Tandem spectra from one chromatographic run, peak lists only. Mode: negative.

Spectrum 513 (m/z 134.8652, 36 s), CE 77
134.866/100
99.926/3
69.980/1
43.998/1

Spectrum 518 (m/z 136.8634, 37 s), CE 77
136.863/100
94.981/4
83.014/5
69.894/3
59.014/5
41.062/3

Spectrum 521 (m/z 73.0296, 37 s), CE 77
73.030/100

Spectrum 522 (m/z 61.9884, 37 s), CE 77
61.988/100
45.994/8

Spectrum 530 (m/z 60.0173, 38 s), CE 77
60.017/100
59.985/2

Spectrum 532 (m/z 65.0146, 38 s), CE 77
65.015/100
64.007/3

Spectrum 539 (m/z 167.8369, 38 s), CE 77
167.837/16
132.868/100

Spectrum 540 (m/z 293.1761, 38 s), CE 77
274.881/9
236.106/60
221.155/100
220.147/53
218.096/2
193.160/4
192.116/9
148.053/2
96.961/4
71.014/6

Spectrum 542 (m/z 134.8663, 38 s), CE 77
134.866/100
99.926/2
82.108/1
65.934/1
60.038/1

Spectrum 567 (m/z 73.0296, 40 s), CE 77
73.030/100

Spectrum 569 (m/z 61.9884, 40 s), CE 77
61.988/100
45.994/6

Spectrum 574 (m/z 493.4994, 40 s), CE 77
493.499/100
79.957/1

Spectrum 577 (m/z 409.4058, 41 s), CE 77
409.406/100
409.314/5
409.261/1

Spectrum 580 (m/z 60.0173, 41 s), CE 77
60.017/100
59.985/2

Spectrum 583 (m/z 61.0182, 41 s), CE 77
61.018/100
60.993/3

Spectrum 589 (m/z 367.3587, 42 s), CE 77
367.359/100
79.958/1

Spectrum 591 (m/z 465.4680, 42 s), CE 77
465.472/100
205.160/1
113.061/1
96.960/1
79.958/1
59.014/1
57.035/1

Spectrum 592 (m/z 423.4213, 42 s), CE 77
423.426/100
366.220/2
82.961/1
80.965/1
59.014/1
57.035/1

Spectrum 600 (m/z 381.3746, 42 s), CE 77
381.378/100
311.154/1
96.960/1
79.957/2

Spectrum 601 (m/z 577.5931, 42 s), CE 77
577.593/100
64.178/4

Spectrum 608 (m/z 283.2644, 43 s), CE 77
283.345/1
283.329/1
283.264/100
283.181/1

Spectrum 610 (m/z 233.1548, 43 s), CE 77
233.217/1
233.189/7
233.155/100
233.106/1
233.095/1

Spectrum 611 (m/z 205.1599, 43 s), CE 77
205.160/100
189.130/1

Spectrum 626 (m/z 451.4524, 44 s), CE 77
451.453/100
50.162/4

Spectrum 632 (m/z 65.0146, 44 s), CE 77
65.015/100
64.007/3

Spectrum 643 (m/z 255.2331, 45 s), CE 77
255.289/1
255.233/100
255.163/1

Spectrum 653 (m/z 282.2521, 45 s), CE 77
282.334/1
282.317/1
282.252/100
282.171/1

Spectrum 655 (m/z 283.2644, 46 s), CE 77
283.264/100
283.181/1

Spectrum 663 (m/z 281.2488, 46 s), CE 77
281.329/1
281.314/1
281.249/100
281.167/1

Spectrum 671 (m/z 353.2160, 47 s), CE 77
353.212/100
309.319/1
239.075/1
225.060/1
211.045/1
198.037/1
197.028/2
184.021/1
183.012/11
122.976/2
119.051/5
96.960/27
95.953/4
93.035/1
80.965/1
79.957/30

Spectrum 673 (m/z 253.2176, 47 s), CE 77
253.287/1
253.217/100

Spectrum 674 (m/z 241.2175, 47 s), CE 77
241.218/100
225.027/1

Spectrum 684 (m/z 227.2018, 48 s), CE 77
227.202/100
227.144/1

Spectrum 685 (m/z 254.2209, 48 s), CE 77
254.221/100
254.151/1

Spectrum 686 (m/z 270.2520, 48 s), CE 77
270.329/1
270.252/100
270.153/1

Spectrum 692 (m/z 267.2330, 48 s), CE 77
267.309/1
267.233/100
267.156/1

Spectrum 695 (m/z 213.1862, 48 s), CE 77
213.241/1
213.186/100

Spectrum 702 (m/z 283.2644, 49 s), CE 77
283.264/100

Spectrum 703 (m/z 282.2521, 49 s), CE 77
282.252/100
282.171/1
282.146/1

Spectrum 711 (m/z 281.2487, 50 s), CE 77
281.249/100
281.167/1

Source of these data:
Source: Escherichia coli
MS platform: Thermo Orbitrap Exploris 240
Preparation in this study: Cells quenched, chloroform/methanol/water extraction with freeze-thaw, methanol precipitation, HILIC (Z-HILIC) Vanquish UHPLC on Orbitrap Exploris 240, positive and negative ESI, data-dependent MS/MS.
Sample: strain: clinical isolate; time: 4 h; dose: 4x MIC; material: bacterial cell pellet
Dataset: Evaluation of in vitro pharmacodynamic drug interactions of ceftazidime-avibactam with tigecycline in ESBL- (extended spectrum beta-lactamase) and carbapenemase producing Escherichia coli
